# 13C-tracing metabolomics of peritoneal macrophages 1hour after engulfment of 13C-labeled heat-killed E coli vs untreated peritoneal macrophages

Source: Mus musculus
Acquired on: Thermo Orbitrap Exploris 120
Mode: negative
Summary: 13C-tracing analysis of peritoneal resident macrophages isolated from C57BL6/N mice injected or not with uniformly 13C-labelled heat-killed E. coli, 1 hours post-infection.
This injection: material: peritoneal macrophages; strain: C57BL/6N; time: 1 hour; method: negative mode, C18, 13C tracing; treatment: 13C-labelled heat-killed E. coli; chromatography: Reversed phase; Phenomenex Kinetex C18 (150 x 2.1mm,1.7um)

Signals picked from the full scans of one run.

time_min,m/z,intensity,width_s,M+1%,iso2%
2.80,459.351,3.9e5,23,-,-
2.80,133.992,2.4e5,47,-,-
2.80,126.905,2.3e5,4,-,-
2.80,369.268,1.7e5,2,-,-
2.80,285.083,1.3e5,1,-,-
2.80,674.485,1.3e5,5,-,-
2.80,160.943,1.3e5,5,-,-
2.80,478.294,1.2e5,2,-,-
2.80,489.362,1.2e5,2,-,-
2.80,359.171,9.8e4,4,-,-
2.80,99.926,4.7e5,5,-,-
2.80,512.290,1.4e5,10,-,-
2.80,222.125,1.2e5,3,-,-
2.80,728.524,1.2e5,2,-,-
2.80,421.148,1.1e5,2,-,-
2.80,175.874,1.1e5,3,-,-
2.80,299.114,1.0e5,4,-,-
2.81,391.262,5.4e5,2,-,-
2.81,724.524,4.1e5,12,-,-
2.81,633.459,1.7e5,14,-,-
2.81,239.093,1.3e5,4,-,-
2.81,321.211,1.3e5,3,-,-
2.81,825.565,8.5e5,3,-,-
2.81,415.307,6.4e5,2,27,-
2.81,366.222,2.0e5,3,-,-
2.81,95.728,1.9e5,2,-,-
2.81,393.259,1.9e5,1,-,-
2.81,827.571,1.6e5,2,-,-
2.81,175.061,1.3e5,9,-,-
2.81,709.464,1.2e5,3,-,-
2.81,734.472,1.1e5,2,-,-
2.82,739.512,6.5e5,4,-,-
2.82,83.025,3.8e5,1,-,-
2.82,722.471,2.1e5,2,57,-
2.82,227.015,2.0e5,8,-,-
2.82,767.518,1.7e5,9,-,-
2.82,797.533,1.7e5,3,-,-
2.82,255.197,1.8e5,32,-,-
2.82,301.166,1.2e5,3,-,-
2.82,79.957,3.9e5,3,-,-
2.82,126.936,2.4e5,5,-,-
2.82,229.145,1.7e5,3,-,-
2.82,849.597,1.4e5,14,-,-
2.82,146.035,1.1e5,3,-,-
2.83,249.153,4.4e5,68,-,-
2.83,842.591,1.8e5,3,-,-
2.83,788.524,1.8e5,4,-,-
2.83,119.933,1.6e5,20,-,-
2.83,433.334,1.5e5,4,-,-
2.83,185.046,1.1e5,2,-,-
2.83,451.292,1.6e5,10,-,-
2.83,328.184,1.3e5,4,-,-
2.83,136.863,1.1e5,3,-,-
2.84,160.938,2.4e5,2,-,-
2.84,343.267,2.4e5,4,-,-
2.84,390.295,2.1e5,2,-,-
2.84,763.588,1.8e5,11,-,-
2.84,794.570,1.0e5,2,-,-
2.84,315.254,1.0e5,2,-,-
2.84,844.608,9.8e4,2,-,-
2.84,365.246,3.0e5,2,-,-
2.84,113.989,1.1e5,2,-,-
2.84,442.266,1.0e5,2,-,-
2.85,403.325,2.2e5,2,-,-
2.85,715.610,2.0e5,2,-,-
2.85,337.234,1.4e5,12,-,-
2.85,365.280,1.3e5,2,-,-
2.85,189.077,9.9e4,3,-,-
2.85,897.586,7.3e5,3,50,-
2.85,871.571,6.6e5,3,52,-
2.85,765.508,5.9e5,8,49,-
2.85,337.205,3.3e5,3,-,-
2.85,783.518,2.4e5,8,-,-
2.85,547.422,2.1e5,4,-,-
2.85,289.129,1.5e5,3,-,-
2.85,791.564,1.1e5,11,-,-
2.85,821.534,1.1e5,2,-,-
2.85,192.083,1.1e5,2,-,-
2.86,375.278,1.4e5,7,-,-
2.86,764.544,1.4e5,3,-,-
2.86,866.591,1.4e5,4,-,-
2.86,756.554,1.2e5,2,-,-
2.86,332.676,1.1e5,5,-,-
2.86,327.164,1.1e5,2,-,-
2.86,635.544,4.6e5,2,37,-
2.86,787.552,2.9e5,2,-,-
2.86,201.113,1.9e5,24,-,-
2.86,794.547,1.2e5,3,-,-
2.87,389.293,7.6e5,8,-,-
2.87,269.249,3.0e5,4,-,-
2.87,243.160,1.6e5,19,-,-
2.87,450.297,1.1e5,3,-,-
2.87,353.137,9.7e4,2,-,-
2.87,175.874,9.6e4,1,-,-
2.87,389.295,6.9e5,11,-,-
2.87,79.957,3.2e5,1,-,-
2.87,793.558,1.8e5,7,-,-
2.87,465.431,1.5e5,3,-,-
2.87,784.521,1.5e5,4,-,-
2.87,116.921,1.3e5,4,-,-
2.87,339.194,1.0e5,5,-,-
2.87,425.364,1.9e5,2,-,-
2.87,487.419,1.6e5,21,-,-
2.87,215.129,1.3e5,9,-,-
2.87,699.516,1.2e5,27,-,-
2.88,672.497,1.2e5,2,-,-
2.88,327.254,2.8e5,2,-,-
2.88,341.206,1.7e5,6,-,-
2.88,240.077,1.1e5,14,-,-
2.89,97.328,3.2e5,1,-,-
2.89,724.528,3.1e5,5,-,-
2.89,249.078,1.5e5,6,-,-
2.89,389.273,1.3e5,3,-,-
2.89,213.186,1.1e5,4,-,-
2.89,357.192,1.1e5,2,-,-
2.89,183.066,1.1e5,4,-,-
2.89,285.098,1.1e5,2,-,-
2.89,905.540,1.0e5,2,-,-
2.89,415.307,2.0e5,2,-,-
2.89,733.502,1.8e5,9,-,-
2.89,285.083,1.3e5,4,-,-
2.89,199.134,1.1e5,5,-,-
2.89,98.025,9.5e4,2,-,-
2.90,798.537,1.7e5,3,-,-
2.90,791.522,1.1e5,6,-,-
2.90,267.233,5.9e5,5,29,-
2.90,851.581,1.9e5,4,63,-
2.90,536.406,1.6e5,11,-,-
2.90,585.361,1.4e5,4,-,-
2.90,501.435,9.6e4,2,-,-
2.91,381.337,7.2e5,2,19,-
2.91,764.525,5.8e5,3,54,-
2.91,825.565,4.1e5,3,-,-
2.91,97.328,3.2e5,2,-,-
2.91,391.289,1.6e5,5,-,-
2.91,307.195,1.6e5,18,-,-
2.91,445.336,1.5e5,12,-,-
2.91,155.071,1.3e5,5,-,-
2.91,369.301,1.3e5,7,-,-
2.91,317.161,1.2e5,4,-,-
2.91,241.145,1.2e5,2,-,-
2.91,823.549,1.2e5,2,-,-
2.91,727.548,2.0e5,1,-,-
2.91,222.125,1.3e5,3,-,-
2.91,329.161,1.2e5,2,-,-
2.91,113.989,1.1e5,2,-,-
2.91,466.310,9.9e4,2,-,-
2.91,120.032,3.5e5,63,-,-
2.91,111.929,1.6e5,14,-,-
2.92,185.075,2.0e5,5,-,-
2.92,115.004,1.4e5,2,-,-
2.92,229.145,1.2e5,11,-,-
2.92,558.402,1.0e5,2,-,-
2.92,597.529,1.6e5,5,-,-
2.92,114.020,1.1e5,3,-,-
2.93,173.046,9.3e5,6,-,-
2.93,253.217,4.9e5,2,-,-
2.93,421.148,1.7e5,10,-,-
2.93,487.346,1.3e5,5,-,-
2.94,129.056,8.1e5,8,-,-
2.94,79.957,3.8e5,4,-,-
2.94,613.560,3.7e5,25,-,-
2.94,97.328,2.9e5,4,-,-
2.94,715.492,2.5e5,5,-,-
2.94,227.129,1.5e5,29,-,-
2.94,328.184,1.5e5,7,-,-
2.94,405.304,1.3e5,4,-,-
2.94,362.282,1.3e5,2,-,-
2.94,278.188,1.2e5,3,-,-
2.94,145.087,1.1e5,5,-,-
2.95,305.249,4.4e5,2,30,-
2.95,389.336,2.3e5,7,-,-
2.95,551.363,1.7e5,24,-,-
2.95,301.129,1.4e5,12,-,-
2.95,764.557,1.4e5,4,-,-
2.95,285.083,1.4e5,8,-,-
2.95,739.535,1.4e5,2,-,-
2.95,612.386,1.4e5,5,-,-
2.95,118.933,9.0e5,4,-,-
2.95,701.513,1.2e5,5,-,-
2.95,213.186,1.0e5,2,-,-
2.96,661.560,6.7e5,2,51,-
2.96,282.283,6.6e5,2,-,-
2.96,770.626,1.6e5,4,-,-
2.96,612.579,1.5e5,1,-,-
2.96,614.586,3.4e5,2,-,-
2.96,367.241,3.3e5,2,-,-
2.96,280.277,2.6e5,2,-,-
2.96,283.287,2.4e5,2,-,-
2.96,365.280,1.3e5,4,-,-
2.96,278.270,1.3e5,1,-,-
2.96,175.061,1.1e5,9,-,-
2.96,489.362,1.1e5,6,-,-
2.96,365.249,1.6e5,5,-,-
2.96,699.498,1.4e5,12,-,-
2.96,341.206,1.3e5,2,-,-
2.96,378.294,1.1e5,6,-,-
2.96,427.252,1.1e5,1,-,-
2.97,221.082,2.6e5,6,-,-
2.97,772.633,2.0e5,4,-,-
2.97,367.216,1.5e5,14,-,-
2.97,306.201,1.4e5,8,-,-
2.97,290.776,1.4e5,7,-,-
2.97,774.567,1.4e5,5,-,-
2.97,369.301,1.1e5,2,-,-
2.97,805.616,1.1e5,5,-,-
2.97,343.177,1.0e5,2,-,-
2.97,460.355,1.0e5,5,-,-
2.97,127.076,1.4e5,10,-,-
2.97,768.620,1.2e5,2,-,-
2.97,160.070,1.0e5,3,-,-
2.98,332.676,1.3e5,2,-,-
2.98,611.329,1.1e5,4,-,-
2.98,776.577,1.0e5,4,-,-
2.98,436.283,1.0e6,9,23,-
2.98,79.957,3.4e5,2,-,-
2.98,339.327,3.3e5,5,-,-
2.98,242.176,1.8e5,4,-,-
2.98,84.009,1.7e5,16,-,-
2.98,703.599,1.6e5,5,-,-
2.98,160.038,1.3e5,9,-,-
2.98,597.368,1.2e5,5,-,-
2.98,817.579,1.2e5,3,-,-
2.98,514.359,1.1e5,2,-,-
2.98,769.623,1.1e5,2,-,-
2.98,185.046,1.1e5,4,-,-
2.99,311.296,9.4e5,3,26,-
2.99,641.591,2.1e5,4,54,-
2.99,775.548,1.5e5,2,-,-
2.99,340.330,1.5e5,3,-,-
2.99,866.591,1.4e5,8,-,-
2.99,329.161,1.1e5,6,-,-
2.99,171.048,1.1e5,3,-,-
2.99,758.533,1.1e5,2,-,-
2.99,315.181,1.0e5,4,-,-
2.99,146.035,1.4e5,3,-,-
2.99,287.150,1.2e5,5,-,-
2.99,505.375,1.2e5,4,-,-
2.99,185.075,1.2e5,6,-,-
2.99,844.606,1.1e5,2,-,-
2.99,271.192,9.9e4,6,-,-
3.00,341.270,4.2e5,2,-,-
3.00,377.299,2.6e5,7,-,-
3.00,752.555,1.1e5,3,-,-
3.00,367.232,9.8e4,2,-,-
3.00,712.492,9.5e4,2,-,-
3.00,97.328,2.7e5,3,-,-
3.00,366.222,2.0e5,10,-,-
3.00,337.206,1.4e5,7,-,-
3.00,822.438,1.2e5,5,-,-
3.00,390.330,1.2e5,2,-,-
3.00,538.377,2.3e5,10,-,-
3.00,633.459,1.2e5,5,-,-
3.00,155.071,1.2e5,3,-,-
3.00,791.522,9.7e4,2,-,-
3.01,128.010,1.4e5,11,-,-
3.01,294.183,1.1e5,5,-,-
3.01,777.563,1.1e5,3,-,-
3.01,213.113,1.0e5,2,-,-
3.01,115.004,1.4e5,6,-,-
3.01,677.449,1.2e5,3,-,-
3.01,140.986,1.1e5,3,-,-
3.02,235.137,1.3e5,9,-,-
3.02,445.336,1.3e5,6,-,-
3.02,305.216,1.2e5,2,-,-
3.02,670.300,1.1e5,2,-,-
3.02,539.326,1.0e5,1,-,-
3.02,143.108,9.4e4,2,-,-
3.02,159.939,8.8e5,43,-,-
3.02,798.537,7.2e5,4,36,19
3.02,915.587,4.6e5,5,-,-
3.02,871.571,4.1e5,5,61,-
3.02,337.311,2.1e5,3,-,-
3.02,681.480,1.7e5,16,-,-
3.02,365.250,1.6e5,5,-,-
3.02,597.351,1.3e5,4,-,-
3.02,603.448,1.0e5,3,-,-
3.02,213.186,1.0e5,4,-,-
3.02,515.282,9.4e4,3,-,-
3.03,389.294,6.3e5,6,-,-
3.03,79.957,3.9e5,4,-,-
3.03,160.937,2.3e5,11,-,-
3.03,342.199,1.8e5,4,-,-
3.03,341.206,1.7e5,6,-,-
3.03,295.137,1.1e5,4,-,-
3.03,788.523,1.1e5,2,-,-
3.03,313.239,1.0e5,2,-,-
3.03,424.274,9.8e4,3,-,-
3.03,203.056,1.9e5,3,-,-
3.04,117.932,1.7e5,4,-,-
3.04,127.076,1.0e5,3,-,-
3.04,289.129,9.5e4,2,-,-
3.04,741.508,3.1e5,12,60,-
3.04,249.078,2.0e5,4,-,-
3.04,160.943,1.2e5,7,-,-
3.04,222.125,1.2e5,6,-,-
3.04,487.346,1.0e5,2,-,-
3.05,739.511,1.7e5,2,74,-
3.05,173.046,1.0e6,16,-,-
3.05,337.236,4.1e5,3,-,-
3.05,562.441,4.0e5,3,-,-
3.05,93.021,2.1e5,3,-,-
3.05,538.388,2.0e5,2,-,-
3.05,178.067,1.8e5,10,-,-
3.05,265.143,1.2e5,2,-,-
3.06,495.318,8.2e5,2,29,-
3.06,589.336,5.5e5,8,-,-
3.06,269.280,5.1e5,2,-,-
3.06,441.263,4.8e5,29,-,-
3.06,135.971,4.7e5,47,-,-
3.06,596.348,2.6e5,36,-,-
3.06,160.937,2.3e5,2,-,-
3.06,315.254,2.2e5,4,-,-
3.06,557.497,2.1e5,3,-,-
3.06,257.140,1.9e5,8,-,-
3.06,276.054,1.6e5,3,-,-
3.06,563.248,1.5e5,2,-,-
3.06,353.137,1.4e5,8,-,-
3.06,293.080,1.4e5,12,-,-
3.06,138.890,1.2e5,4,-,-
3.06,161.914,1.0e6,4,-,-
3.06,291.210,9.3e5,2,24,37
3.06,355.158,6.9e5,2,-,-
3.06,65.170,4.4e5,2,-,-
3.06,429.214,3.9e5,3,-,-
3.06,724.528,3.7e5,5,-,-
3.06,533.455,3.3e5,2,-,-
3.06,270.283,2.6e5,1,-,-
3.06,443.260,2.2e5,15,-,-
3.06,807.603,1.9e5,2,-,-
3.06,267.273,1.9e5,2,-,-
3.06,317.251,1.8e5,2,-,-
3.06,399.252,1.7e5,4,-,-
3.06,114.020,1.4e5,10,-,-
3.06,259.082,1.3e5,18,-,-
3.06,315.181,1.0e5,3,-,-
3.06,811.531,9.6e4,4,-,-
3.07,271.287,1.0e6,2,-,-
3.07,561.438,9.1e5,3,-,-
3.07,301.239,9.0e5,2,26,-
3.07,588.528,4.0e5,2,-,-
3.07,513.355,3.5e5,7,43,-
3.07,789.591,2.8e5,2,-,-
3.07,392.284,2.5e5,3,-,-
3.07,897.813,2.2e5,2,52,-
3.07,481.331,2.1e5,8,-,-
3.07,468.282,1.7e5,6,-,-
3.07,752.556,1.6e5,5,-,-
3.07,224.866,1.4e5,6,-,-
3.07,345.155,1.2e5,3,-,-
3.07,174.049,1.1e5,7,-,-
3.07,765.507,1.0e5,4,-,-
3.07,135.895,1.0e6,10,-,-
3.07,655.456,3.5e5,3,-,-
3.07,487.268,3.1e5,3,-,-
3.07,110.976,2.7e5,4,-,-
3.07,590.339,2.3e5,2,-,-
3.07,446.170,2.3e5,8,-,-
3.07,486.273,2.1e5,4,-,-
3.07,313.192,1.6e5,2,-,-
3.07,315.145,1.6e5,18,-,-
3.07,341.137,1.5e5,25,-,-
3.07,663.506,1.4e5,2,-,-
3.07,369.301,1.2e5,5,-,-
3.07,307.096,1.2e5,4,-,-
3.07,599.508,1.2e5,2,-,-
3.07,202.076,9.5e4,6,-,-
3.08,79.957,3.9e5,2,-,-
3.08,680.478,3.8e5,7,-,-
3.08,369.259,3.0e5,26,-,-
3.08,332.174,2.5e5,4,-,-
3.08,337.185,1.8e5,12,-,-
3.08,314.168,1.7e5,27,-,-
3.08,727.548,1.6e5,6,-,-
3.08,804.576,1.5e5,9,-,-
3.08,283.119,1.2e5,3,-,-
3.08,621.404,1.1e5,2,-,-
3.08,813.547,1.1e5,6,-,-
3.08,739.535,1.0e5,5,-,-
3.08,199.007,2.7e5,4,-,-
3.08,160.937,2.7e5,3,-,-
3.08,755.527,1.4e5,7,-,-
3.08,305.216,1.4e5,10,-,-
3.08,367.232,1.2e5,2,-,-
3.09,83.025,4.6e5,1,-,-
3.09,365.280,1.6e5,10,-,-
3.09,766.515,1.4e5,7,-,-
3.09,339.194,1.1e5,3,-,-
3.09,297.159,9.7e4,2,-,-
3.09,905.540,9.5e4,2,-,-
3.09,301.129,1.4e5,10,-,-
3.09,597.350,1.4e5,7,-,-
3.09,833.612,1.2e5,3,-,-
3.10,299.309,2.3e5,2,-,-
3.10,804.612,1.7e5,33,-,-
3.10,537.489,1.6e5,1,-,-
3.10,389.286,1.5e5,3,-,-
3.10,739.512,1.2e5,4,-,-
3.10,285.083,1.0e5,4,-,-
3.10,521.333,1.5e5,2,-,-
